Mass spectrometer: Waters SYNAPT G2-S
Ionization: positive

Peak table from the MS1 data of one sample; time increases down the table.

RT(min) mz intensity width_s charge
1.18 145.050 4.8e3 8 -
1.18 233.113 4.6e3 4 -
1.18 359.037 3.6e3 4 -
1.18 148.040 3.6e3 3 -
1.18 187.108 2.7e3 4 -
1.18 258.133 2.6e3 8 1
1.18 166.086 2.3e3 4 -
1.18 382.149 1.8e3 5 -
1.18 193.100 1.7e3 4 -
1.18 230.139 1.6e3 7 1
1.18 134.060 1.5e3 4 -
1.18 294.154 1.5e3 16 1
1.18 313.150 1.4e3 3 -
1.18 167.031 1.3e3 3 -
1.18 146.060 1.3e3 6 -
1.18 119.050 1.1e3 6 -
1.18 198.124 8.7e2 9 -
1.18 198.087 8.4e2 3 -
1.18 180.064 8.3e2 10 -
1.18 185.129 5.7e2 5 -
1.20 217.118 5.2e3 3 -
1.20 301.085 4.3e3 3 -
1.20 157.097 3.8e3 6 -
1.20 160.097 3.8e3 4 -
1.20 199.107 3.6e3 4 -
1.20 175.108 3.4e3 3 -
1.20 184.108 3.3e3 3 -
1.20 215.139 3.0e3 4 -
1.20 115.087 2.2e3 3 -
1.20 158.118 1.9e3 4 -
1.20 221.081 1.2e3 5 -
1.20 171.113 8.9e2 6 -
1.20 453.080 7.7e2 4 -
1.20 124.076 7.1e2 3 -
1.20 139.087 6.9e2 4 -
1.20 202.118 6.5e2 5 -
1.20 206.118 5.9e2 4 -
1.20 204.122 5.8e2 4 -
1.20 119.016 4.9e2 7 -
1.20 211.076 3.2e2 6 -
1.21 239.102 6.7e3 5 -
1.21 198.075 2.8e3 5 -
1.21 170.045 2.6e3 6 -
1.21 152.057 1.6e3 4 -
1.21 137.060 1.4e3 3 -
1.21 212.053 1.2e3 4 -
1.21 218.103 9.2e2 8 -
1.21 164.072 7.3e2 6 -
1.21 242.116 5.3e2 7 -
1.21 238.108 4.6e2 4 -
1.21 312.118 4.6e2 6 -
1.21 288.101 4.4e2 5 -
1.21 230.078 4.1e2 8 -
1.21 261.108 3.9e2 6 -
1.21 167.070 3.6e2 9 -
1.21 159.029 2.9e2 6 -
1.23 149.071 3.5e3 3 -
1.23 243.080 2.4e3 6 1
1.23 343.160 1.9e3 6 -
1.23 240.087 1.2e3 4 -
1.23 347.156 9.4e2 5 -
1.23 240.123 6.6e2 6 -
1.23 261.088 3.4e2 4 -
1.25 221.092 6.4e3 3 -
1.25 175.087 5.4e3 3 -
1.25 265.085 4.0e3 3 1
1.25 230.114 3.0e3 4 1
1.25 301.139 2.7e3 4 -
1.25 255.145 2.6e3 7 -
1.25 222.079 2.4e3 3 -
1.25 130.065 2.3e3 4 -
1.25 159.065 1.4e3 3 -
1.25 342.082 1.4e3 4 -
1.25 166.098 1.3e3 4 -
1.25 137.046 1.0e3 6 -
1.25 329.146 5.1e2 8 -
1.25 156.077 3.0e2 12 -
1.27 184.097 6.5e3 5 -
1.27 215.103 4.9e3 3 -
1.27 122.025 4.3e3 3 -
1.27 128.071 3.9e3 4 -
1.27 127.087 3.3e3 4 -
1.27 173.092 3.3e3 3 -
1.27 169.061 2.4e3 6 -
1.27 303.071 1.8e3 4 -
1.27 313.052 1.5e3 4 -
1.27 168.066 1.5e3 5 -
1.27 114.066 8.9e2 4 -
1.27 321.080 8.3e2 3 -
1.27 115.039 7.5e2 6 -
1.27 163.059 5.3e2 11 -
1.27 204.067 4.2e2 4 -
1.27 225.086 3.5e2 7 -
1.28 192.033 6.7e3 4 -
1.28 256.081 5.8e3 4 -
1.28 438.196 5.4e3 4 1
1.28 315.064 4.2e3 4 -
1.28 456.207 2.9e3 8 1
1.28 478.227 1.3e3 3 -
1.28 207.115 8.1e2 5 -
1.28 146.028 6.1e2 6 -
1.30 542.256 4.5e3 6 -
1.30 162.022 4.3e3 5 -
1.30 262.017 1.5e3 4 -
1.30 183.075 1.4e3 5 -
1.30 414.196 1.2e3 4 -
1.30 240.135 7.4e2 9 -
1.30 223.145 7.3e2 11 -
1.30 302.138 3.8e2 10 -
1.30 137.071 3.1e2 5 -
1.32 144.066 5.1e3 5 -
1.32 307.062 3.0e3 7 -
1.32 160.076 2.4e3 6 -
1.32 237.123 2.0e3 5 -
1.32 339.066 6.8e2 6 -
1.32 116.016 6.4e2 3 -
1.32 315.166 5.7e2 8 -
1.32 155.046 5.0e2 6 -
1.33 195.076 3.6e3 8 -
1.33 198.076 3.5e3 7 -
1.33 162.055 2.8e3 5 -
1.33 161.071 2.8e3 3 -
1.33 206.117 2.7e3 7 -
1.33 293.114 1.8e3 4 -
1.33 134.060 1.8e3 6 -
1.33 228.087 1.5e3 6 -
1.33 188.092 1.3e3 3 -
1.33 357.176 1.2e3 7 -
1.33 299.160 1.2e3 5 -
1.33 341.047 1.1e3 3 -
1.33 425.201 9.9e2 6 -
1.33 246.134 4.5e2 9 -
1.33 123.056 3.9e2 10 -
1.33 268.081 3.5e2 7 -
1.35 226.119 4.3e3 6 -
1.35 174.149 4.2e3 5 -
1.35 233.113 3.4e3 8 -
1.35 265.085 3.3e3 7 -
1.35 399.126 2.3e3 7 -
1.35 295.127 2.0e3 6 -
1.35 145.050 1.7e3 5 -
1.35 137.060 1.4e3 5 -
1.35 182.118 1.2e3 11 -
1.35 179.070 1.1e3 7 -
1.35 241.082 1.0e3 6 -
1.35 141.055 9.3e2 11 -
1.35 178.098 5.9e2 7 -
1.38 210.076 5.4e3 5 -
1.38 175.108 3.1e3 5 -
1.38 584.267 3.1e3 6 -
1.38 167.082 3.0e3 6 -
1.38 139.087 2.5e3 7 -
1.38 310.176 2.3e3 8 -
1.38 251.139 2.0e3 4 -
1.38 183.113 1.7e3 5 -
1.38 110.035 1.5e3 8 -
1.38 171.113 1.5e3 8 -
1.38 150.056 1.4e3 6 -
1.38 129.102 1.1e3 10 -
1.38 130.086 1.0e3 14 -
1.38 417.102 8.9e2 5 -
1.38 290.126 7.8e2 10 -
1.38 171.077 6.8e2 5 -
1.38 190.107 6.0e2 7 -
1.38 206.092 5.1e2 8 -
1.38 148.076 5.1e2 11 -
1.38 471.216 4.0e2 9 -
1.40 136.062 5.2e3 5 -
1.40 196.097 4.7e3 5 -
1.40 511.251 3.2e3 6 -
1.40 251.103 3.0e3 7 -
1.40 167.071 2.5e3 8 -
1.40 216.087 2.0e3 5 -
1.40 382.114 1.4e3 4 -
1.40 109.029 1.3e3 7 -
1.40 125.071 1.1e3 12 -
1.40 144.048 1.1e3 6 -
1.40 206.082 1.0e3 5 -
1.40 207.078 9.7e2 6 -
1.40 270.096 8.5e2 20 -
1.40 260.113 7.9e2 5 -
1.40 186.076 7.3e2 12 -
1.40 271.129 7.3e2 8 -
1.40 181.049 5.7e2 5 -
1.40 146.044 4.3e2 6 -
1.41 302.171 6.3e3 3 -
1.41 179.049 5.7e3 3 -
1.41 268.165 4.2e3 4 -
1.41 212.091 4.1e3 5 -
1.41 194.103 3.9e3 7 -
1.41 598.282 3.8e3 5 -
1.41 136.040 3.8e3 6 -
1.41 162.022 3.0e3 4 -
1.41 230.102 2.4e3 4 -
1.41 272.112 2.2e3 8 -
1.41 553.262 2.2e3 4 -
1.41 485.238 1.6e3 5 -
1.41 284.160 1.5e3 6 -
1.41 198.124 1.3e3 12 -
1.41 193.097 1.3e3 15 -
